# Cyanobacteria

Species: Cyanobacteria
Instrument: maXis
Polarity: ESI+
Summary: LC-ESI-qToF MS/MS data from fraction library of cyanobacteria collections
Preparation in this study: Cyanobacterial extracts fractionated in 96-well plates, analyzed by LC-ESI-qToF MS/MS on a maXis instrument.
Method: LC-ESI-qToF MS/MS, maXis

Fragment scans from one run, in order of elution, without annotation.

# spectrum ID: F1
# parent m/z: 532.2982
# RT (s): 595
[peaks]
144.0797, 571
169.2001, 559
226.9549, 999
236.2446, 595
296.3059, 547
298.1756, 726
298.8700, 559
333.2023, 571
350.6676, 702
395.2237, 713
430.9067, 845
484.1629, 690
530.4006, 630
530.5231, 797

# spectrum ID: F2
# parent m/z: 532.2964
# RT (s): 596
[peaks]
159.0052, 649
175.1319, 999
264.2629, 589
429.8938, 610
430.9135, 529
451.3658, 529
500.4961, 699
518.4954, 629
521.3743, 569
521.4447, 679
521.8667, 739
527.3273, 519
529.3697, 679
530.3892, 799

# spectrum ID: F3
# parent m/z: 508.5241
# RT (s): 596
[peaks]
133.0932, 652
226.9464, 637
256.2685, 637
306.8938, 999
313.3343, 550
371.1557, 521
372.1673, 565
437.2607, 739
442.8708, 507
470.4331, 840
487.8171, 536
492.5637, 594
506.2398, 739
506.5464, 767

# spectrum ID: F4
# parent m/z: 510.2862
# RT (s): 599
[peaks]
254.1450, 41
341.9326, 36
373.2083, 36
374.8670, 46
435.2159, 41
448.9889, 36
470.4377, 34
489.8188, 50
499.3643, 63
499.8513, 80
500.3540, 35
507.8753, 60
508.3080, 53
508.5808, 999

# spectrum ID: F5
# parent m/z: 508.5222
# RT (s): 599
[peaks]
121.0359, 456
156.9893, 565
166.0879, 467
244.1606, 478
270.3124, 706
306.8972, 673
318.9597, 467
358.7663, 510
376.8923, 467
384.2366, 532
448.2640, 532
453.7745, 999
499.8623, 597
506.4772, 478

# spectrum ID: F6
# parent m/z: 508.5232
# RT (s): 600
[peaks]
114.9262, 762
144.1418, 711
184.8889, 897
226.9500, 660
238.2488, 694
256.2907, 677
260.8985, 677
306.8972, 999
308.8944, 643
315.8471, 813
371.1525, 643
379.8145, 677
492.4956, 694
492.5309, 745

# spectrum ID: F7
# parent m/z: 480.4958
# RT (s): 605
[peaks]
192.8849, 575
226.9572, 437
242.2870, 999
242.9494, 487
256.2907, 587
343.1441, 437
367.2927, 500
399.7899, 662
402.2924, 500
403.1790, 575
407.8391, 562
414.9748, 437
477.3827, 475
478.5132, 350

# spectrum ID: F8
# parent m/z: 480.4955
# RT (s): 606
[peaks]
137.0638, 891
146.1097, 737
239.1524, 999
267.2813, 691
270.3252, 984
345.2148, 783
345.3738, 768
419.7428, 676
437.4891, 737
444.3079, 722
446.2772, 722
464.2784, 753
477.3171, 753
478.7615, 814

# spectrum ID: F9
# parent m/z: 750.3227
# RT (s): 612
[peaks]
158.9629, 39
226.9518, 59
430.9085, 32
693.3474, 37
694.3485, 49
695.3573, 45
709.3803, 999
710.3841, 484
711.3810, 572
711.5383, 26
712.3838, 221
713.3917, 42
746.8493, 55
747.8505, 44

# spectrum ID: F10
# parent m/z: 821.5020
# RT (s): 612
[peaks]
158.9675, 522
226.9512, 999
242.9338, 557
299.1142, 534
329.2006, 636
413.8121, 477
414.7679, 465
485.9069, 522
607.7892, 579
685.4423, 488
708.5022, 522
752.4825, 522
809.6132, 534
821.4898, 863

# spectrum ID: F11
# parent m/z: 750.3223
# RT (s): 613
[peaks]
226.9559, 23
430.9078, 39
494.5737, 24
592.8423, 23
693.3499, 49
694.3575, 25
695.3558, 27
709.3811, 999
710.2676, 27
710.3840, 434
711.3816, 545
712.3857, 278
713.3859, 63
747.8496, 44

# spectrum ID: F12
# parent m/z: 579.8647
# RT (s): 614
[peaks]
199.0521, 517
238.9221, 494
306.8926, 505
323.3747, 700
330.2453, 597
433.3211, 517
444.8829, 494
447.8978, 562
571.4164, 632
576.3835, 574
576.5604, 586
576.8997, 999
577.4111, 494
578.3593, 562

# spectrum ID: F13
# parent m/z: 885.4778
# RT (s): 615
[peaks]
158.9616, 43
226.9511, 62
336.9313, 38
410.4714, 47
413.2659, 256
414.2704, 58
415.2750, 45
494.5659, 746
495.2993, 999
495.5683, 215
496.3015, 326
496.5746, 107
497.3094, 77
809.5607, 34

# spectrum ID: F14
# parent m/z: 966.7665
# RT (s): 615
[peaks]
227.7427, 51
243.9300, 51
431.9332, 61
457.3707, 53
473.3209, 62
494.5652, 999
495.3001, 329
495.5686, 467
496.3224, 73
496.5704, 137
497.5724, 59
573.4935, 99
593.8244, 50
775.5369, 60

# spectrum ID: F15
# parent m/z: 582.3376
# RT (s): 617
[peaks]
226.9497, 683
233.1730, 683
239.0926, 766
282.3133, 683
289.1445, 850
304.8941, 850
305.0887, 766
374.1752, 749
416.2987, 699
445.3336, 999
447.9114, 832
571.4266, 783
579.9152, 699
580.4180, 816

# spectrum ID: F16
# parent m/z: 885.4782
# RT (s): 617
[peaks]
226.9494, 89
297.1094, 58
352.9009, 53
413.2627, 82
494.5639, 999
494.8931, 50
495.2982, 283
495.5683, 272
496.2965, 66
496.5732, 68
497.3176, 56
560.9533, 57
882.1231, 53
883.3114, 52

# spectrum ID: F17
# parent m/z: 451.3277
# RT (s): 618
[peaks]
168.8395, 278
218.9165, 291
226.9468, 272
246.9435, 316
286.7270, 291
337.8474, 291
371.1483, 342
389.1606, 291
413.2684, 999
414.2736, 398
433.4258, 266
436.4469, 297
448.2708, 278
449.2137, 266

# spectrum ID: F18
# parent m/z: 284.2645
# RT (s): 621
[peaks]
98.0951, 590
117.8492, 670
200.8627, 511
241.2482, 500
258.7766, 431
265.2538, 431
266.2868, 602
267.2799, 420
269.2974, 397
271.0865, 408
271.8963, 488
282.2765, 999

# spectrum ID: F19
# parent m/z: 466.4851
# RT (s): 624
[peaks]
158.9640, 655
185.8898, 702
186.0038, 765
193.1598, 749
214.2496, 671
218.1042, 609
242.2811, 999
265.9704, 702
332.8110, 640
408.1613, 749
415.1659, 905
423.1212, 624
455.7353, 733
463.7802, 812

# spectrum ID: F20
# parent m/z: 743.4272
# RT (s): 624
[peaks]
226.9544, 449
322.1777, 423
345.9336, 423
494.5686, 601
509.1678, 441
533.3045, 728
537.9131, 423
631.3745, 712
632.3809, 728
676.8649, 432
707.5786, 500
725.4916, 533
740.8410, 415
741.4893, 999

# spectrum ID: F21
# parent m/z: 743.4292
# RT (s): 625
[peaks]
200.9515, 284
226.9492, 424
321.1631, 207
336.9243, 241
362.9265, 217
430.9159, 314
433.2522, 211
494.5699, 211
533.3067, 294
631.3784, 394
632.3794, 304
725.4863, 284
740.5793, 214
741.4886, 999

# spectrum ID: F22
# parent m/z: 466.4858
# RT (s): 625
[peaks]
92.9209, 352
158.9618, 392
226.9522, 408
233.1699, 472
242.2813, 999
271.3289, 344
283.7997, 360
330.9085, 336
337.7010, 424
356.0778, 440
426.2310, 376
428.8560, 400
451.5276, 392
466.4816, 584

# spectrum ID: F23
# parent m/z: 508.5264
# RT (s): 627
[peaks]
226.9547, 618
233.0969, 381
242.2814, 420
256.2672, 457
270.3135, 366
306.8926, 999
348.8343, 389
374.1635, 397
413.2672, 374
420.3194, 404
449.8125, 412
493.9106, 374
505.8350, 381
506.5612, 763

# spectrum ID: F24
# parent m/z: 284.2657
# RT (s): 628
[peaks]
129.9996, 833
140.0184, 740
156.1389, 999
169.0796, 648
219.1721, 833
242.1478, 925
243.8849, 685
264.2689, 648
265.2629, 740
267.1264, 758
272.1780, 981

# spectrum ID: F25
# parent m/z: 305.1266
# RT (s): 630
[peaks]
109.1067, 604
158.9673, 673
184.8790, 430
215.8909, 523
222.8994, 430
233.1480, 476
235.1393, 999
237.1176, 581
238.9037, 778
247.1303, 430
247.8722, 500
254.7805, 546
285.1614, 453
303.1483, 917

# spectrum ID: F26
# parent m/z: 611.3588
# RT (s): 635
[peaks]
214.0099, 558
226.0454, 623
255.2358, 584
301.2154, 597
322.8752, 714
344.1860, 986
359.2390, 662
540.3623, 805
560.3221, 675
576.3818, 999
583.6157, 571
608.9376, 714
609.4579, 635
609.4748, 869

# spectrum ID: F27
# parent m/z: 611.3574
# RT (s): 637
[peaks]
158.9648, 999
200.9501, 626
226.9511, 919
272.2047, 605
283.3229, 565
336.9262, 545
404.9127, 545
408.9221, 535
576.3731, 504
600.4378, 504
603.0413, 817
603.1732, 595
608.9460, 616
609.4420, 888

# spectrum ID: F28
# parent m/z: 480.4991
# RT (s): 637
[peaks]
105.9542, 395
242.2845, 999
284.3396, 417
299.3188, 516
345.2054, 417
414.3156, 406
414.7815, 406
431.8900, 417
432.7506, 439
441.2967, 615
465.3826, 406
478.2756, 417
478.3670, 461

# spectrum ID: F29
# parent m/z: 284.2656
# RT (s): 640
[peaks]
68.9225, 917
90.9592, 958
150.0113, 795
150.9046, 938
165.1311, 999
185.0034, 897
215.0496, 816
216.9211, 938
226.1612, 877
240.8982, 795
243.8800, 856
263.7157, 795
268.3144, 958
282.2689, 897

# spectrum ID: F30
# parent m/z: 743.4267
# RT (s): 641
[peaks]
58.0803, 70
226.9519, 230
256.8817, 84
294.9420, 72
323.9018, 81
337.9238, 90
391.2126, 84
430.9185, 73
448.7831, 105
452.7628, 85
608.7665, 109
739.1312, 73
741.4880, 999
741.5676, 172

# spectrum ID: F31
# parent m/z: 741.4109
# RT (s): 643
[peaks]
158.9655, 352
226.9514, 666
235.1271, 239
287.0237, 244
362.9381, 399
391.2131, 999
392.2128, 357
430.9124, 253
468.4659, 253
472.9104, 385
483.3854, 244
503.3065, 319
540.8887, 286
737.4957, 281

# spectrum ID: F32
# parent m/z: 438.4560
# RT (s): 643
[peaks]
158.9716, 260
219.9453, 349
230.9029, 236
242.2848, 455
252.8983, 248
278.2460, 266
301.2086, 290
355.1925, 266
362.3498, 266
371.1643, 999
373.1636, 236
389.7026, 230
420.2546, 254
433.3721, 290

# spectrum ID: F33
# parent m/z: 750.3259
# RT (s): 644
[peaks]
695.3417, 22
709.3813, 999
710.3852, 460
711.3815, 489
712.3814, 197
713.3885, 50

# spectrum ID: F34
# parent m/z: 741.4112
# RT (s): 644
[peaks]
147.0028, 414
226.9515, 699
227.9613, 471
228.9539, 422
294.9461, 528
391.2072, 999
447.8277, 390
458.9879, 422
491.2882, 390
592.8243, 398
674.5859, 455
723.5009, 390
737.3433, 431
737.4568, 447

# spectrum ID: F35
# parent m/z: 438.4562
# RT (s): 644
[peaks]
170.1946, 518
185.8931, 432
202.9667, 518
214.2522, 444
215.2578, 999
265.9611, 469
269.1116, 456
288.9253, 555
301.1777, 555
315.1598, 493
339.1620, 493
371.1617, 678
431.2830, 469
436.7217, 481

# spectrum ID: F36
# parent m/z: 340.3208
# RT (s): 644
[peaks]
111.1138, 763
184.8880, 727
213.2162, 745
296.3351, 999
338.1770, 800
338.3504, 654

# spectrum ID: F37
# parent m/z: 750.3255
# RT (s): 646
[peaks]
693.3489, 30
709.3816, 999
710.3844, 432
711.3817, 476
712.3820, 171
713.3877, 32

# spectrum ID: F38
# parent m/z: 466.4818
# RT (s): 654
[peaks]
158.9670, 500
214.2551, 743
216.9196, 488
226.9480, 500
242.2513, 476
242.2901, 917
270.2917, 639
332.8199, 592
421.3535, 999
425.9324, 732
430.9325, 523
463.2657, 534
464.2815, 592
464.5078, 720

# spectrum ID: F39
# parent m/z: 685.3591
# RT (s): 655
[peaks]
153.0742, 288
158.9647, 476
226.9493, 623
240.9059, 335
243.9452, 247
336.9309, 282
367.9553, 247
416.9741, 317
430.8912, 259
430.9307, 276
615.3458, 312
669.9282, 329
683.4324, 999
683.5852, 259

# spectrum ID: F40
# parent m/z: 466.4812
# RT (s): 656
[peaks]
116.0119, 406
158.9668, 416
226.9483, 999
242.2603, 614
242.2819, 573
265.9593, 447
270.3143, 437
352.2514, 541
352.8268, 468
362.9186, 416
368.1649, 458
426.3592, 489
463.2751, 635
463.7666, 416

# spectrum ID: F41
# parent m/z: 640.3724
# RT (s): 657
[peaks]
115.1097, 495
226.9551, 999
283.2687, 505
301.2231, 606
320.2721, 495
403.2067, 575
507.1083, 565
572.5035, 585
577.3720, 535
620.6752, 484
637.5359, 656
637.7402, 484
638.4083, 696
638.4716, 525

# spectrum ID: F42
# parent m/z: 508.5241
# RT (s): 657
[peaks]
141.1685, 573
210.0503, 585
210.1108, 585
226.9513, 755
235.1289, 634
270.3135, 767
272.9390, 560
337.2205, 597
394.8002, 609
439.1536, 999
441.3051, 658
448.2299, 658
506.3871, 597
506.5732, 743

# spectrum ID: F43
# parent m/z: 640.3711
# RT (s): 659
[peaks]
214.1545, 604
226.9570, 715
233.1843, 580
299.1186, 740
301.7122, 580
369.3904, 641
439.1738, 654
466.3190, 555
494.2649, 580
570.3312, 753
603.9122, 567
636.8885, 641
638.3994, 567
638.4697, 999

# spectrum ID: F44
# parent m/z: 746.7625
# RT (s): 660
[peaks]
200.9506, 29
430.9210, 22
653.3162, 21
693.3461, 41
694.3495, 28
709.3810, 999
710.3850, 191
711.3839, 135
743.5028, 33

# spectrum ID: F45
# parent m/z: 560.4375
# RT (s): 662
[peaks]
135.0653, 261
226.9553, 388
373.2579, 188
416.1671, 205
423.2848, 222
424.9404, 188
451.2470, 196
506.8305, 218
517.0323, 214
519.7734, 188
524.7573, 226
529.3301, 269
558.4238, 209
558.5538, 999

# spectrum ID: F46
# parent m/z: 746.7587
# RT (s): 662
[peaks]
200.9536, 34
226.9533, 44
430.9337, 22
472.9025, 24
494.5694, 24
653.3083, 28
693.3532, 46
694.3522, 35
695.3519, 41
709.3792, 999
710.3825, 287
711.3807, 98
743.5089, 112
744.5060, 29

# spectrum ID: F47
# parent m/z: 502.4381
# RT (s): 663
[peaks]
184.8888, 574
226.9530, 999
227.9535, 304
265.2329, 260
311.2035, 282
320.8665, 420
321.8615, 265
363.9371, 359
388.8543, 392
456.8340, 364
484.2989, 298
499.3614, 265
500.3699, 276
500.5139, 613

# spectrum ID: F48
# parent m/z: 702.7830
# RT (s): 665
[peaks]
158.9664, 187
226.9521, 484
268.8266, 82
276.1248, 89
362.9275, 248
430.9151, 999
431.9164, 110
432.9229, 108
562.5048, 77
566.8882, 167
634.8691, 171
670.0150, 82
699.4851, 223
700.4769, 146

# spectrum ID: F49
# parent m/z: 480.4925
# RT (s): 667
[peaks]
226.2533, 425
226.9537, 370
256.2632, 999
256.3019, 378
257.2569, 543
284.2922, 755
355.2284, 503
413.2665, 378
439.1476, 456
441.3018, 558
444.3083, 386
478.3447, 456
478.4965, 456
478.7751, 386

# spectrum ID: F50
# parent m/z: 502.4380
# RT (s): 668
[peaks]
158.9666, 417
162.0152, 368
184.8907, 576
226.9523, 999
228.9521, 355
252.8777, 276
285.8602, 276
320.8626, 619
362.9810, 349
375.0172, 294
408.2170, 349
437.2315, 331
459.2334, 368
500.5128, 551

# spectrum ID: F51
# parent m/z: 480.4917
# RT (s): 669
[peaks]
115.1310, 407
150.0297, 472
226.9522, 462
229.2350, 453
256.2646, 767
257.2639, 675
283.7343, 472
284.2932, 999
295.7750, 490
436.3744, 453
441.2981, 527
442.3094, 490
477.4836, 416
478.7703, 462

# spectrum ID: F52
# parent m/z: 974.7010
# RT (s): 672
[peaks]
226.9530, 141
362.9241, 97
430.9128, 58
445.4638, 45
493.6901, 44
494.5634, 999
495.5708, 412
496.5692, 116
498.8929, 68
566.8943, 90
763.3868, 44
770.8567, 47
838.8387, 139
906.8319, 46

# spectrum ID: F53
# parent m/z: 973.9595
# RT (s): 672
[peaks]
158.9648, 190
226.9531, 662
332.8366, 118
362.9269, 131
430.9064, 155
447.9157, 118
494.5672, 999
495.5701, 585
496.5608, 166
498.8999, 104
566.8820, 173
634.8784, 106
702.8675, 343
838.8220, 157

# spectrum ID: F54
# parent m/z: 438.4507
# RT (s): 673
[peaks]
101.8584, 442
115.1060, 491
184.8897, 565
186.8865, 401
214.2491, 590
235.2524, 418
261.1472, 409
265.2826, 532
329.2456, 426
332.8225, 385
371.1640, 999
372.7834, 385
418.1078, 426
436.3601, 516

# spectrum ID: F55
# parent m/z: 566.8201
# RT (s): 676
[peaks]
158.9647, 290
226.9527, 999
264.2702, 85
282.3234, 77
294.9361, 222
362.9244, 945
363.9285, 94
430.9114, 459
522.5665, 90
533.3147, 89
534.8782, 83
546.5277, 128
547.5259, 92
564.6077, 88

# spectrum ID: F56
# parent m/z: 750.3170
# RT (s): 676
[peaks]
158.9642, 76
226.9496, 142
294.9374, 92
489.3239, 81
494.5634, 98
693.3459, 95
695.3394, 89
709.3770, 999
710.3819, 695
711.3840, 842
711.7867, 79
712.3794, 185
746.8492, 257
747.8511, 315

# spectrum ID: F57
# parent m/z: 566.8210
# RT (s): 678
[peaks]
158.9682, 121
226.9521, 999
227.9531, 205
264.2661, 232
294.9435, 470
362.9261, 892
363.9276, 170
430.9154, 539
431.9136, 174
464.5218, 102
533.3398, 97
546.5361, 104
563.3746, 102
564.6138, 99

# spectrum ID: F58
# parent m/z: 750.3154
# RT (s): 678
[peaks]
158.9671, 63
226.9567, 189
312.0023, 64
430.9128, 109
494.5624, 156
693.3592, 68
694.3415, 94
709.3778, 999
710.3843, 403
711.3779, 588
712.3815, 240
745.8973, 62
746.8389, 151
747.8529, 110

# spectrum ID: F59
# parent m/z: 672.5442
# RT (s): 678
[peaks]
129.9925, 68
158.9644, 132
226.9520, 178
235.1948, 71
362.9328, 129
526.3896, 68
527.4127, 74
640.4498, 115
644.2233, 75
669.2139, 74
669.4657, 890
669.9653, 999
670.4703, 787
670.9721, 339

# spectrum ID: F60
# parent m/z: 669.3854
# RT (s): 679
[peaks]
158.9657, 257
226.9520, 999
294.9394, 217
362.9247, 890
430.9156, 775
431.9170, 224
482.5325, 413
498.9003, 872
566.8901, 246
634.8721, 264
666.4879, 221
667.0009, 424
667.3988, 362
667.7108, 271

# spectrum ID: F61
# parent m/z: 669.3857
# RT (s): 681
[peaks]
158.9653, 281
186.9606, 244
226.9530, 999
235.1275, 214
294.9406, 271
362.9303, 655
430.9193, 778
431.9230, 261
498.9064, 461
534.1663, 224
634.8860, 274
666.4849, 498
666.5560, 264
667.4886, 615

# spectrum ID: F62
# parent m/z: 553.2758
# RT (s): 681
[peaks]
264.2764, 28
276.2750, 29
441.2143, 92
484.9770, 29
485.8318, 36
497.2799, 999
498.2834, 399
499.2831, 150
508.5417, 33
538.3010, 28
550.6220, 115
550.7108, 30
551.3612, 40
551.6337, 57

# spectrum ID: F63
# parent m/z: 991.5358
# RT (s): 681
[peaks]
157.0852, 111
226.9507, 272
362.9235, 139
430.9084, 137
531.2379, 260
556.7558, 119
591.2606, 999
592.2620, 220
592.3444, 177
593.2611, 131
869.5585, 181
870.5555, 254
872.5931, 127
989.7471, 137

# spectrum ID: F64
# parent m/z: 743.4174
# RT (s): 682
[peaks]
226.9525, 860
243.0472, 623
362.9341, 688
436.0161, 537
447.1553, 559
469.9286, 999
478.8479, 537
494.5575, 860
545.3779, 688
631.3799, 817
632.3795, 591
694.8272, 602
726.5071, 613
741.4827, 602

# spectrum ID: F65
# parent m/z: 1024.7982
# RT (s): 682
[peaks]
158.9661, 124
226.9555, 284
242.9294, 66
261.1156, 66
362.9454, 123
430.9157, 68
471.1847, 76
494.5638, 999
495.5670, 413
496.5727, 90
498.9094, 70
519.9724, 66
857.9474, 66
913.3149, 65

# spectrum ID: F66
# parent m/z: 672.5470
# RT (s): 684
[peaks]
226.9480, 235
491.4167, 105
536.8725, 101
640.4603, 107
642.3904, 105
647.8995, 99
668.3312, 109
669.2852, 115
669.4686, 999
669.9667, 916
670.1812, 101
670.4675, 637
670.9077, 103
670.9679, 338

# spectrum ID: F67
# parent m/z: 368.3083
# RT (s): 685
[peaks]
88.0260, 112
97.1094, 82
121.0650, 82
145.1022, 110
252.8869, 91
282.3143, 999
283.3160, 174
301.1810, 107
308.3348, 322
312.2451, 82
326.3435, 439
327.3478, 213
351.3444, 101
366.1831, 121

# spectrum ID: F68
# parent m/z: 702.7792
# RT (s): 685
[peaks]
158.9649, 576
226.9524, 999
344.9695, 114
362.9294, 389
400.3137, 118
430.9146, 796
490.4172, 126
498.8992, 170
562.4693, 164
566.8885, 199
669.4729, 171
669.9683, 273
699.4800, 247
700.6385, 124

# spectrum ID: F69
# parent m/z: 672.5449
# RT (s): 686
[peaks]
151.1222, 85
226.9527, 241
293.3044, 97
362.9227, 125
401.9517, 92
430.9117, 96
525.3672, 132
640.4407, 85
650.8410, 92
669.4648, 999
669.5877, 118
669.9704, 539
670.4763, 414
670.9735, 105

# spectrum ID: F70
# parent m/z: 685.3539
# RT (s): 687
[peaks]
158.9630, 257
226.9478, 718
243.1334, 299
345.1980, 269
361.1951, 251
450.4337, 257
458.0802, 251
479.5174, 257
522.4818, 425
567.8658, 293
679.3812, 269
682.6404, 311
682.7166, 293
683.4303, 999

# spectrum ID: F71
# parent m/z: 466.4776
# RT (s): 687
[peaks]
149.0280, 657
242.2840, 578
243.9439, 683
246.9616, 539
265.9700, 907
268.2953, 526
312.1320, 526
333.2617, 526
333.9486, 552
352.7924, 578
353.8060, 526
435.3462, 552
463.7749, 539
464.5171, 999

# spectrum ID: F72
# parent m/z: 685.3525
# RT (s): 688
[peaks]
109.0664, 190
133.0612, 186
150.0131, 219
226.9489, 999
241.1389, 202
275.1203, 202
285.2924, 249
310.9021, 202
315.0913, 198
377.1982, 190
479.8606, 186
522.4823, 186
683.3636, 274
683.4285, 586

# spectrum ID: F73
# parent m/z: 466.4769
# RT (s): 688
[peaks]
129.9851, 612
158.9603, 600
223.1308, 600
226.9532, 999
227.9479, 586
230.9046, 626
250.9547, 626
385.2130, 612
400.9932, 692
417.9521, 640
463.2658, 985
463.7828, 666
464.2367, 746
464.5212, 959

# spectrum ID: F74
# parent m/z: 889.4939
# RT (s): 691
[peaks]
158.9630, 251
163.0634, 231
211.2178, 226
226.9512, 999
407.0491, 246
430.9173, 463
466.3750, 246
633.3665, 271
637.3621, 246
693.9700, 236
707.5028, 615
708.4998, 241
709.5128, 468
815.6572, 246

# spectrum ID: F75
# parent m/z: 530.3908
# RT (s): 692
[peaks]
149.0644, 136
158.9686, 152
188.1043, 178
226.9514, 999
242.2748, 143
288.2719, 159
292.9666, 136
307.3134, 162
349.8274, 136
356.1830, 143
357.1676, 140
366.9206, 203
405.8059, 149
528.5430, 146

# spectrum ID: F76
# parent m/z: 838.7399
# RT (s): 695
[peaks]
158.9653, 148
226.9514, 999
265.9600, 104
362.9285, 257
430.9193, 285
431.9250, 125
447.9829, 91
498.8941, 109
566.8903, 262
634.8715, 169
635.8745, 164
702.8666, 336
704.6038, 186
770.8693, 134

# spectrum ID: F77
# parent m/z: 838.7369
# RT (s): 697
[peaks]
158.9626, 242
226.9520, 999
232.9022, 106
257.0971, 108
294.9365, 181
362.9283, 270
430.9149, 372
566.8884, 544
634.8826, 229
702.8649, 548
703.8629, 120
704.6180, 162
704.8667, 134
770.8376, 116

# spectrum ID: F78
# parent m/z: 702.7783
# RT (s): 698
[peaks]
158.9664, 181
226.9505, 883
362.9276, 456
430.9144, 999
498.9001, 191
566.8872, 228
567.9000, 116
574.4791, 283
575.4826, 111
698.4741, 159
698.9866, 453
699.4865, 390
699.9871, 287
700.5625, 117

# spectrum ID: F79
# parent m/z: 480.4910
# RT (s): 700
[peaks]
163.1555, 877
226.9523, 965
228.2646, 859
252.7749, 824
256.3018, 894
263.1613, 789
274.3136, 771
278.1731, 807
287.0745, 771
367.7835, 807
445.2932, 999
464.2905, 789
465.3630, 789
477.5034, 894

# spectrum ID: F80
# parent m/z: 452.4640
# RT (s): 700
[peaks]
121.9645, 690
182.1944, 817
214.2601, 962
226.9471, 763
229.2668, 799
242.2847, 835
243.2924, 708
299.3056, 745
382.9959, 835
385.1807, 999
431.1104, 708
448.7136, 763
450.2534, 890
450.3336, 690

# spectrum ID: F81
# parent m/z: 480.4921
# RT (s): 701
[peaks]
158.9639, 705
177.1299, 617
188.1134, 999
217.1069, 735
228.2350, 808
256.3040, 764
270.3138, 617
292.9340, 646
371.1589, 867
411.7339, 676
423.1579, 749
441.2953, 632
466.4722, 735
478.7383, 823

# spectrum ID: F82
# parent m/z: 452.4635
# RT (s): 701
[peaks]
99.0231, 615
155.1833, 599
180.9847, 999
187.0397, 722
226.9562, 692
228.2715, 753
273.0238, 599
326.8863, 861
327.1238, 615
340.9979, 738
413.2858, 599
414.2532, 692
424.0466, 784
450.2983, 738

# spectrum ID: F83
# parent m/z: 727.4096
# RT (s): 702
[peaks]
158.9639, 185
277.1094, 80
320.8622, 80
327.2173, 71
456.8567, 73
523.1454, 74
648.9609, 92
657.4387, 77
681.3049, 74
685.4370, 999
686.4370, 451
686.4824, 126
698.5117, 133
725.5714, 92

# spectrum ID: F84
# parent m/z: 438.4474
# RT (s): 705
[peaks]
158.9615, 489
175.1125, 554
182.1600, 521
202.9640, 500
282.3246, 521
284.7068, 586
320.8669, 532
371.1647, 999
372.1663, 510
373.1311, 489
375.3060, 521
391.2028, 500
406.2236, 662
436.1130, 716

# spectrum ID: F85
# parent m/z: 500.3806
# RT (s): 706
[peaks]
90.9787, 67
158.9641, 302
190.7894, 94
226.9512, 999
227.9557, 214
294.9402, 107
362.9251, 208
363.9269, 79
395.0653, 82
434.0045, 65
496.5728, 67
497.5749, 219
498.5898, 67
498.8221, 107

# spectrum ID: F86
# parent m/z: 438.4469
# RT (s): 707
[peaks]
174.1958, 445
214.2571, 673
314.9755, 495
347.7874, 415
371.1619, 999
373.1587, 742
396.2075, 415
397.1586, 455
406.2235, 415
426.2075, 445
435.2267, 752
436.2069, 425
436.2443, 524
436.2817, 415

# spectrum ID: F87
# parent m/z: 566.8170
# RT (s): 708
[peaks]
124.1176, 57
158.9648, 194
224.8881, 56
226.9524, 761
227.9502, 82
294.9379, 232
362.9263, 999
430.9132, 570
431.9201, 124
519.4964, 65
520.5837, 72
563.4080, 77
563.4430, 70
564.6089, 69

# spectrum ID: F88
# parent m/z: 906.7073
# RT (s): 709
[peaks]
158.9623, 163
226.9525, 999
362.9315, 234
364.9342, 114
430.9143, 267
566.8846, 225
567.8940, 139
634.8792, 316
672.6584, 120
702.8630, 368
770.8443, 228
838.8311, 186
902.6358, 180
902.7234, 157

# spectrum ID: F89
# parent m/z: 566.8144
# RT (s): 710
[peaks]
95.0951, 66
158.9643, 155
226.9504, 659
264.2633, 77
294.9360, 353
295.9428, 69
362.9250, 999
363.9324, 56
364.9258, 59
430.9125, 498
520.5737, 76
522.5586, 80
548.5612, 58
564.6030, 77

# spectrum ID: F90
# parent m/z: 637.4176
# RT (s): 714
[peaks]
158.9628, 483
226.9527, 843
227.9664, 112
294.9399, 180
362.9259, 999
363.9242, 124
430.9129, 721
431.9203, 124
432.9125, 140
498.8944, 184
499.9043, 128
574.5173, 124
634.4858, 152
635.7201, 110

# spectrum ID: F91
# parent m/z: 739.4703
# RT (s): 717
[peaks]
197.0837, 263
226.9501, 757
301.1273, 416
362.9299, 483
430.9120, 491
498.9008, 284
525.3708, 288
597.4312, 256
609.4349, 999
610.4340, 501
611.4633, 306
674.6283, 256
722.6036, 267
735.5281, 288
